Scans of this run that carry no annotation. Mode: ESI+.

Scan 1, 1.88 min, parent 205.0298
183.0257: 66 | 181.0323: 170 | 178.1183: 73
164.0268: 91 | 163.0184: 999 | 146.0131: 112
145.1246: 55 | 145.0073: 261 | 102.9963: 40

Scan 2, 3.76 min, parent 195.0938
195.0923: 999 | 193.1612: 103 | 178.0664: 43
177.0562: 87 | 161.1006: 46 | 155.9732: 48
151.0553: 33 | 149.0929: 35 | 141.0674: 42
135.0820: 37 | 132.9575: 30 | 121.0891: 48
117.0482: 30 | 113.9365: 47

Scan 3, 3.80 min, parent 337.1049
337.1048: 999 | 335.2165: 122 | 335.1867: 124
335.1567: 264 | 295.0207: 175 | 293.1682: 362
274.9435: 187 | 240.9138: 184 | 205.1389: 119
157.0797: 231 | 56.0669: 181

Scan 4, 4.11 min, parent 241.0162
239.2049: 37 | 239.1530: 45 | 224.9897: 115
223.9900: 743 | 222.9955: 100 | 222.1283: 46
221.9920: 528 | 212.9660: 34 | 183.1448: 63
156.1414: 37 | 152.0831: 41 | 144.0758: 197
143.0731: 999 | 142.0643: 33 | 139.0374: 48
130.0638: 60 | 117.0581: 73 | 116.0607: 70
115.0554: 31 | 105.0337: 70 | 98.9762: 67
95.0896: 44

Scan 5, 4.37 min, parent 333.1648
331.1897: 550 | 316.0999: 211 | 312.1682: 312
293.1707: 999 | 240.9538: 322 | 231.1739: 217
174.9990: 322 | 163.1106: 211 | 149.0661: 344
141.0545: 317

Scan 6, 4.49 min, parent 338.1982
338.2011: 999 | 336.1866: 576 | 336.0224: 239
331.1413: 355 | 294.1747: 374 | 293.1721: 797
279.0872: 355 | 257.0414: 257 | 249.1580: 392
233.0661: 251 | 208.1256: 368 | 207.0024: 355
122.0240: 233

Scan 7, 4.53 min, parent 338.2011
336.2002: 198 | 323.1049: 173 | 293.1697: 999
250.9713: 396 | 181.1262: 240 | 159.1198: 278

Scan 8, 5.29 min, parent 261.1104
261.1102: 999 | 259.1991: 55 | 259.1707: 48
259.1308: 28 | 242.0693: 32 | 219.2624: 35
203.0390: 22 | 199.0905: 37 | 191.9716: 32
177.0051: 28 | 158.9979: 24 | 98.9741: 21

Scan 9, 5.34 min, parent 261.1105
261.1103: 999 | 259.2069: 85 | 259.1591: 40
245.1577: 63 | 219.1384: 33 | 171.0265: 40
161.1060: 36 | 159.1173: 40 | 98.9771: 43

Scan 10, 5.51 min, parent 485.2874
483.7437: 326 | 470.2857: 564 | 467.3177: 366
466.3177: 920 | 465.2520: 326 | 449.3111: 366
448.3028: 272 | 430.2975: 539 | 413.3195: 302
413.2696: 311 | 412.2853: 999 | 395.2600: 361
391.6759: 282 | 361.1234: 321 | 338.2618: 351
337.2538: 698 | 319.2531: 410 | 274.1161: 317
261.1081: 425 | 245.1133: 272 | 227.1749: 297
227.1412: 267 | 213.1799: 321 | 192.0736: 292
185.1960: 282 | 162.1396: 292 | 159.1209: 366
157.1069: 302

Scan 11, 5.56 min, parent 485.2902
482.2601: 408 | 470.2899: 691 | 467.3136: 377
466.3156: 999 | 449.2992: 478 | 448.2954: 327
431.2931: 502 | 430.2946: 390 | 414.2621: 509
413.2652: 528 | 412.2821: 427 | 337.2625: 258
318.2063: 239 | 263.1275: 283 | 261.1113: 509
259.1120: 264 | 253.1533: 534 | 245.0770: 540
227.1433: 572 | 215.1855: 264 | 209.1343: 251
199.1490: 289 | 180.1561: 377 | 173.0783: 572
158.0830: 358 | 133.0998: 270

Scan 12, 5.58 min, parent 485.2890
482.3401: 185 | 470.2941: 299 | 466.3166: 999
456.4898: 274 | 448.3077: 539 | 447.2946: 303
444.0450: 278 | 432.2992: 198 | 431.2865: 228
430.2955: 573 | 414.2984: 211 | 413.2686: 350
412.2809: 337 | 337.2607: 333 | 337.1186: 177
334.2031: 257 | 319.2405: 278 | 302.1786: 367
271.1757: 169 | 263.1435: 190 | 261.1388: 207
261.1107: 308 | 249.1469: 223 | 233.0753: 202
227.1456: 295 | 173.0841: 261 | 160.0018: 245
156.1188: 253

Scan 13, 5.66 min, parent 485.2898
485.2937: 310 | 471.2946: 125 | 470.2914: 195
468.3175: 208 | 467.3239: 442 | 466.3170: 999
449.3102: 192 | 448.3025: 302 | 431.3004: 233
430.2939: 638 | 413.2735: 213 | 412.2837: 694
338.2566: 168 | 337.2530: 477 | 320.2455: 218
319.2445: 230 | 309.2596: 117 | 261.1104: 129
255.1780: 140 | 241.1584: 225 | 227.1454: 132
213.1641: 121 | 211.1512: 154 | 209.1318: 230
199.1530: 230 | 187.1117: 168 | 145.0984: 139
133.0996: 157

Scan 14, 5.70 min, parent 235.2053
235.2050: 999 | 233.1904: 96 | 233.0799: 131
217.0386: 133 | 201.1429: 66 | 192.1775: 62
191.1429: 87 | 177.0859: 83 | 175.1115: 63
163.1160: 72 | 163.0741: 71 | 153.0608: 78
149.0967: 138 | 137.0978: 175 | 136.0877: 186
135.0772: 55 | 120.0798: 63

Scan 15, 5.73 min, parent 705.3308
653.2869: 263 | 635.2717: 46 | 598.2280: 49
597.2237: 146 | 580.2139: 30 | 541.1635: 163
505.1437: 95 | 487.2171: 28 | 485.2142: 35
484.2114: 264 | 483.2041: 999 | 463.1411: 40
443.2068: 37 | 427.1433: 39 | 413.1516: 54
393.1140: 212 | 375.1028: 164 | 357.0909: 95
333.1665: 40 | 298.1026: 41 | 297.1015: 332
280.0936: 85 | 279.0911: 438 | 262.0818: 51
261.0800: 210 | 219.1386: 35 | 163.1099: 60
149.0613: 38

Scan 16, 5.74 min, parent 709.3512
709.3502: 365 | 654.2930: 315 | 653.2882: 728
635.2881: 240 | 598.2269: 192 | 597.2260: 728
542.1685: 225 | 541.1630: 653 | 523.1548: 166
506.1416: 183 | 505.1412: 546 | 485.2098: 333
484.2108: 254 | 483.2054: 468 | 413.1533: 264
393.1127: 999 | 375.1012: 963 | 357.0900: 561
339.0758: 165 | 333.1656: 173 | 297.1006: 298
280.0938: 166 | 279.0891: 485 | 262.0806: 194
261.0795: 266 | 163.1125: 528 | 149.0579: 383
107.0484: 172

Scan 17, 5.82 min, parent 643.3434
643.3346: 69 | 639.8751: 53 | 455.6870: 57
349.1159: 51 | 339.1073: 63 | 337.1083: 386
335.1773: 202 | 334.1696: 269 | 333.1684: 999
331.1459: 46 | 330.1749: 60 | 301.1514: 50
255.1190: 71 | 149.0650: 35

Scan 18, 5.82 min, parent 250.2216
250.2235: 999 | 248.2034: 200 | 248.1327: 269
235.1013: 136 | 233.1881: 119 | 233.1245: 130
232.2083: 250 | 207.1293: 105 | 200.9160: 158
182.0617: 169 | 179.1059: 164 | 173.0595: 130
171.1190: 172 | 137.0964: 133 | 136.0883: 189
128.0268: 161 | 109.0976: 111 | 107.0489: 264

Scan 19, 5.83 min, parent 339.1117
339.1132: 69 | 337.2021: 157 | 337.1045: 999
319.2012: 54 | 293.1707: 54 | 289.0929: 50
279.0940: 54 | 263.1319: 50 | 249.1457: 39
198.0368: 39 | 149.0538: 82

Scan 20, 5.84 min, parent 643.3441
623.3068: 37 | 453.1793: 30 | 423.0579: 42
391.6720: 37 | 348.2061: 39 | 338.1074: 94
337.1058: 323 | 336.1761: 29 | 335.1797: 134
334.1711: 196 | 333.1684: 999 | 331.1868: 32
329.1352: 27 | 311.1832: 32 | 297.0937: 28
227.1149: 39

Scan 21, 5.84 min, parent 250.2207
250.2223: 999 | 248.2110: 363 | 234.2182: 356
233.1208: 161 | 231.1707: 192 | 223.1402: 198
217.0923: 161 | 212.0055: 192 | 207.1015: 182
205.0228: 185 | 197.0777: 165 | 191.0744: 192
177.1279: 279 | 177.0967: 195 | 170.0773: 202
164.1122: 269 | 163.1147: 279 | 149.0967: 259
145.1015: 185 | 145.0661: 155 | 137.0908: 276
136.0878: 541 | 135.0843: 326 | 107.0851: 205
81.1040: 232

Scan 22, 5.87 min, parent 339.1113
337.2001: 259 | 337.1060: 999 | 293.1716: 69
281.1178: 55 | 261.1838: 51 | 221.1152: 48

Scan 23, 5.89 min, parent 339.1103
339.1122: 153 | 337.2694: 37 | 337.2007: 253
337.1056: 999 | 321.2054: 33 | 297.1787: 33
293.2019: 44 | 279.0916: 37 | 249.0842: 52
243.0791: 48 | 149.0599: 33 | 139.1124: 68

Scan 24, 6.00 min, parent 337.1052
337.1058: 999 | 335.3330: 22 | 335.2961: 70
335.1814: 321 | 335.1204: 24 | 334.3811: 37
331.1424: 28 | 317.2036: 33 | 317.1712: 26
297.1027: 37 | 296.1844: 28 | 293.1745: 58
279.0840: 33 | 277.1755: 26 | 275.2412: 35
249.0774: 28 | 229.0591: 33 | 213.0708: 29
206.0764: 51 | 204.0714: 32 | 177.0582: 26
161.9598: 36 | 157.0807: 25 | 144.0868: 33
107.0492: 24

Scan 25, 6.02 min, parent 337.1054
337.1054: 999 | 335.2969: 100 | 335.2611: 43
335.1831: 357 | 335.0688: 38 | 331.1218: 24
313.0921: 26 | 296.1437: 35 | 293.1725: 27
291.1252: 40 | 289.0150: 34 | 283.2810: 29
265.1034: 34 | 256.0441: 34 | 249.1438: 28
226.2554: 35 | 221.1246: 38 | 211.0682: 43
210.0553: 35 | 207.1369: 38 | 143.0841: 26

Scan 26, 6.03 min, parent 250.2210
250.2248: 999 | 248.2065: 402 | 239.1202: 208
234.2217: 677 | 231.2002: 198 | 209.1475: 168
184.9713: 241 | 184.0771: 191 | 179.1070: 178
175.0778: 191 | 165.0902: 137 | 164.1183: 255
162.1284: 178 | 161.0962: 245 | 156.0939: 147
150.1050: 137 | 149.1206: 127 | 149.0964: 302
137.0923: 127 | 136.0890: 282 | 134.0943: 144
123.0777: 141 | 105.0297: 332

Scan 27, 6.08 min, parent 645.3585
643.2610: 30 | 631.3382: 33 | 408.2367: 23
371.1689: 57 | 353.1519: 34 | 350.1684: 25
338.1095: 104 | 337.1053: 498 | 336.1845: 194
335.1839: 992 | 334.1692: 205 | 333.1671: 999
332.1506: 38 | 331.1502: 46 | 330.9968: 22
330.2253: 23 | 317.1715: 24 | 313.1844: 26
309.3179: 25 | 297.0945: 35 | 295.1873: 31
281.0952: 30 | 267.2014: 25 | 239.1260: 35
221.0921: 23 | 149.0574: 28 | 133.0919: 25
54.9732: 27

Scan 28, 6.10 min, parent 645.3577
643.2627: 49 | 613.3280: 63 | 369.2119: 27
351.1481: 27 | 340.1172: 30 | 338.1091: 142
337.1057: 601 | 336.1849: 61 | 335.1827: 415
334.1714: 198 | 333.1684: 999 | 331.1558: 31
317.1760: 60 | 315.1526: 35 | 313.8856: 44
241.1816: 35 | 193.1251: 39 | 149.0591: 60

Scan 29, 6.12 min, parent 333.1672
333.1668: 999 | 331.2618: 49 | 331.1912: 126
331.1537: 122 | 312.9946: 70 | 296.1935: 87
293.1113: 106 | 287.1502: 123 | 254.1576: 85
244.0726: 70 | 204.8869: 104 | 203.9438: 71
165.9990: 72 | 163.0236: 55 | 149.0595: 328
105.0349: 59 | 95.0916: 86

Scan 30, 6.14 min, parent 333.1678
333.1665: 999 | 331.2308: 89 | 331.1851: 192
331.1533: 123 | 329.1170: 74 | 303.1387: 54
290.1368: 72 | 279.2306: 56 | 267.0726: 84
261.1483: 145 | 237.2206: 91 | 237.1469: 139
232.1265: 106 | 189.0892: 86 | 163.1109: 116
150.0622: 74 | 149.0606: 260 | 105.0350: 63

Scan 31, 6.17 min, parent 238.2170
238.2171: 999 | 236.2039: 98 | 235.2088: 47
220.1918: 57 | 220.1476: 50 | 219.1745: 62
219.1362: 69 | 209.0606: 101 | 208.0108: 59
206.1884: 63 | 198.1123: 63 | 193.0808: 69
192.0900: 74 | 184.0770: 53 | 164.0794: 47
163.0807: 49 | 140.1074: 44 | 139.0955: 50
126.0914: 97 | 124.0733: 76 | 122.0936: 44
122.0296: 63 | 121.1027: 73 | 111.0822: 57
108.0781: 77 | 107.0838: 44 | 97.1015: 58
95.0904: 47

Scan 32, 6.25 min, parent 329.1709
312.1911: 618 | 311.1876: 955 | 311.0750: 342
303.1405: 329 | 302.1253: 219 | 293.1740: 289
287.1596: 285 | 287.1304: 232 | 274.1029: 276
267.1539: 250 | 267.0865: 188 | 264.2105: 280
263.1692: 263 | 256.1162: 210 | 255.1236: 776
247.1725: 202 | 246.0662: 180 | 237.1145: 482
209.1152: 986 | 207.0960: 188 | 199.0559: 197
181.1219: 386 | 175.0155: 237 | 149.0606: 999

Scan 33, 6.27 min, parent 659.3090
659.3088: 789 | 645.3210: 127 | 641.3109: 204
511.6997: 87 | 386.1534: 81 | 385.1562: 386
369.1428: 81 | 368.1504: 214 | 367.1453: 394
358.1324: 90 | 355.1487: 102 | 353.1509: 114
351.1425: 81 | 350.1453: 225 | 349.1407: 999
347.2566: 87 | 347.2162: 151 | 346.8860: 81
334.1775: 133 | 333.1677: 333 | 329.0997: 96
323.1564: 103 | 311.1921: 121 | 311.0828: 300
305.1486: 95 | 275.0584: 79 | 232.8421: 79
231.0732: 133

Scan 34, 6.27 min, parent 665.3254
665.3281: 309 | 663.2953: 64 | 663.2485: 106
647.3335: 109 | 646.3234: 125 | 645.3265: 163
512.2122: 102 | 477.1654: 71 | 447.3406: 64
371.1711: 74 | 357.2448: 119 | 357.2140: 179
357.1597: 72 | 356.1502: 165 | 355.1497: 999
353.1660: 102 | 349.1253: 60 | 343.0998: 61
333.1668: 194 | 327.1400: 91 | 315.1037: 88
311.1883: 66 | 299.0878: 299 | 298.1042: 61
297.0913: 77 | 277.1072: 72 | 237.1122: 109
199.0717: 74

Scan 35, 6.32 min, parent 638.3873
619.3613: 42 | 524.2068: 64 | 371.1796: 41
349.2341: 59 | 337.1063: 109 | 334.1701: 177
333.1672: 999 | 331.2341: 44 | 331.1510: 75
328.2101: 68 | 323.1589: 41 | 313.1857: 47
312.1829: 65 | 311.1837: 429 | 294.1711: 88
293.1785: 44 | 255.1179: 121 | 238.1117: 88
237.1139: 208 | 210.1209: 43 | 209.1170: 58
188.1022: 47 | 149.0567: 130

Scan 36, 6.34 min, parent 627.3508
625.3057: 63 | 455.1476: 76 | 367.1487: 60
353.1632: 54 | 337.1071: 581 | 335.1841: 157
334.1686: 336 | 333.1660: 999 | 321.2022: 98
320.1920: 48 | 318.1879: 113 | 317.1737: 212
317.1282: 89 | 316.2811: 74 | 315.1561: 91
283.2289: 73 | 277.1866: 49 | 209.1133: 59

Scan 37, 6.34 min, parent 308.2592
308.2595: 124 | 306.1771: 67 | 293.1745: 112
276.1809: 49 | 265.1875: 86 | 255.1238: 574
247.1800: 35 | 237.1133: 999 | 233.1533: 35
224.1948: 43 | 213.1100: 42 | 209.1195: 534
207.1407: 40 | 191.1375: 72 | 191.1052: 107
186.8843: 43 | 181.1239: 94 | 164.1233: 45
163.1116: 57 | 157.1100: 39 | 153.0546: 182
149.0988: 41 | 139.0394: 35 | 135.0435: 75
125.0936: 60 | 122.0735: 42 | 111.0448: 79
66.9857: 44

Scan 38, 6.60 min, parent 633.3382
631.3439: 142 | 617.3754: 52 | 613.3207: 80
585.3772: 65 | 574.2147: 68 | 565.8340: 62
496.8402: 66 | 483.1952: 77 | 369.1535: 64
343.2217: 59 | 341.1628: 108 | 340.3436: 55
339.2511: 61 | 339.1522: 174 | 339.1070: 107
338.1101: 424 | 337.2328: 51 | 337.1046: 999
333.1671: 102 | 324.9533: 68 | 319.1847: 92
317.2088: 87 | 317.1713: 56 | 311.1886: 53
300.3148: 71 | 299.1151: 55 | 215.9650: 64
186.1066: 65

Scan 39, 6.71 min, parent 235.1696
235.1695: 999 | 233.1857: 80 | 233.1513: 49
233.0892: 59 | 223.2232: 66 | 219.1326: 43
219.1062: 64 | 215.1534: 57 | 209.1142: 77
206.1971: 63 | 191.9715: 79 | 179.1054: 83
178.1037: 74 | 163.1121: 42 | 158.0029: 65
135.0792: 62 | 122.0963: 41 | 122.0669: 97
119.0845: 65 | 109.0863: 62 | 108.0830: 103
45.9715: 62

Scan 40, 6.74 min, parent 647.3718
615.2538: 28 | 509.2211: 33 | 413.2823: 33
371.1779: 21 | 355.2061: 23 | 338.1054: 179
337.7367: 27 | 337.2329: 51 | 337.1952: 32
337.1053: 999 | 336.1931: 44 | 335.1822: 190
334.1684: 114 | 333.2350: 52 | 333.1641: 90
317.1731: 26 | 246.2361: 40 | 227.0036: 36

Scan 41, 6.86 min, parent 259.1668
259.1679: 694 | 257.2439: 579 | 257.1465: 395
257.1180: 509 | 243.1398: 388 | 240.2705: 318
227.0702: 375 | 222.1345: 395 | 221.2260: 382
220.1376: 280 | 219.1345: 980 | 217.1550: 325
201.0996: 299 | 199.0824: 426 | 198.1581: 274
197.1449: 286 | 165.0626: 375 | 158.9947: 369
148.1120: 274 | 147.1203: 369 | 140.1207: 369
134.0961: 516 | 121.0890: 999

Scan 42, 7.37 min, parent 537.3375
537.3398: 999 | 535.4023: 123 | 534.3659: 54
503.2471: 59 | 371.1237: 80 | 363.3224: 89
337.1079: 181 | 303.1454: 113 | 301.1370: 68
279.1872: 58 | 273.1496: 58 | 261.1082: 87
253.1121: 100 | 209.1857: 80 | 165.1633: 61

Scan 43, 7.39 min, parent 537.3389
537.3379: 999 | 535.4000: 83 | 535.3688: 94
534.4460: 55 | 534.4035: 106 | 475.2885: 91
351.1268: 52 | 345.1825: 69 | 343.6892: 73
337.1021: 123 | 333.1582: 104 | 307.0960: 68
301.1830: 52 | 291.1924: 64 | 288.2026: 62
285.1700: 126 | 281.2494: 128 | 280.2344: 64
269.2057: 57 | 261.1904: 57 | 261.1121: 54
245.1148: 57 | 225.0245: 72 | 199.1024: 55
152.0576: 73 | 109.1021: 58 | 108.0677: 85
97.0985: 59

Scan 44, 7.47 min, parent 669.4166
669.4205: 999 | 667.3959: 49 | 651.3719: 49
623.1196: 86 | 553.8969: 84 | 445.2790: 79
437.2025: 52 | 429.7054: 74 | 425.1660: 90
414.2755: 49 | 410.2131: 84 | 404.2373: 87
373.2403: 77 | 367.1944: 65 | 366.1431: 64
365.1362: 231 | 337.1033: 92 | 325.1795: 68
313.6922: 78 | 219.1430: 57

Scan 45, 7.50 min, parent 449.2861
449.2869: 999 | 447.7201: 75 | 447.2879: 81
447.2341: 43 | 446.7917: 62 | 446.3328: 43
446.2806: 66 | 373.7495: 68 | 354.8512: 75
344.2040: 57 | 341.2131: 74 | 323.1485: 45
315.1482: 65 | 257.1551: 79 | 251.2007: 59
249.1843: 77 | 241.1622: 50 | 227.1506: 57
223.0989: 66 | 217.1525: 45 | 214.2173: 49
213.0370: 58 | 195.1717: 57 | 170.0905: 65
161.1375: 51 | 160.0724: 74 | 127.0338: 43
109.0772: 65

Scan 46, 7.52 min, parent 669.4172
669.4179: 999 | 556.3224: 71 | 528.7483: 73
475.2280: 48 | 475.1518: 65 | 421.2385: 55
411.1900: 48 | 366.1365: 47 | 365.1392: 174
338.1154: 65 | 337.1055: 97 | 324.2114: 65
219.0975: 66

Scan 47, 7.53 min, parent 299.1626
299.1636: 999 | 297.1970: 11 | 297.1344: 19
282.2871: 27 | 258.1517: 16 | 257.1534: 51
253.2105: 24 | 245.0771: 11 | 241.9799: 17
217.9248: 16 | 185.1461: 16 | 160.1286: 12
151.1528: 13 | 149.1305: 16 | 144.0905: 11
137.1422: 18

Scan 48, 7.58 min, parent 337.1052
337.1055: 999 | 335.2959: 30 | 335.2558: 43
335.2285: 32 | 335.1780: 77 | 335.1254: 42
321.2368: 38 | 319.3003: 30 | 319.2618: 32
317.2443: 40 | 304.2896: 26 | 299.1640: 112
297.1430: 36 | 293.1687: 32 | 279.0905: 43
248.1030: 42 | 219.1770: 42 | 203.1048: 42
180.1098: 29 | 133.0964: 38 | 120.0734: 34
109.1123: 49

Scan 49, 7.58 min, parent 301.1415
301.1413: 999 | 299.2463: 51 | 299.1632: 674
283.2718: 48 | 282.2758: 74 | 273.1993: 44
259.1771: 39 | 258.1475: 90 | 253.2101: 59
247.1892: 60 | 245.2278: 45 | 241.1653: 52
212.2366: 41 | 207.9907: 67 | 197.1340: 48
163.0234: 39 | 143.0882: 63 | 54.9407: 61

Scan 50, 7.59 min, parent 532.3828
532.3809: 96 | 530.4118: 39 | 530.3179: 38
517.3693: 30 | 516.3654: 58 | 515.3563: 97
430.1865: 42 | 339.1218: 44 | 317.2094: 59
313.0681: 44 | 305.2041: 67 | 301.1375: 148
299.1590: 95 | 279.2312: 67 | 277.2224: 31
268.2568: 51 | 267.2501: 217 | 266.2486: 999
259.1591: 29 | 252.2353: 47 | 241.2506: 38
233.1903: 31 | 160.0998: 44 | 147.0851: 28
121.0674: 40 | 111.1108: 33

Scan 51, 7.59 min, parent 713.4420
713.4445: 999 | 711.5270: 74 | 710.4816: 79
569.2020: 76 | 421.2289: 95 | 407.1523: 72
401.2148: 85 | 365.1349: 80 | 337.1076: 53
244.1324: 70 | 184.0756: 220 | 163.1566: 66

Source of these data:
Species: Tunicata
Instrument: Bruker Maxis qTOF
Preparation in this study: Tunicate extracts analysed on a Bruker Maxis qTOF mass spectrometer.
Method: Bruker Maxis qTOF
Setting: South Africa marine collection
Material: tunicate extract
Data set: South African Tunicate Collection
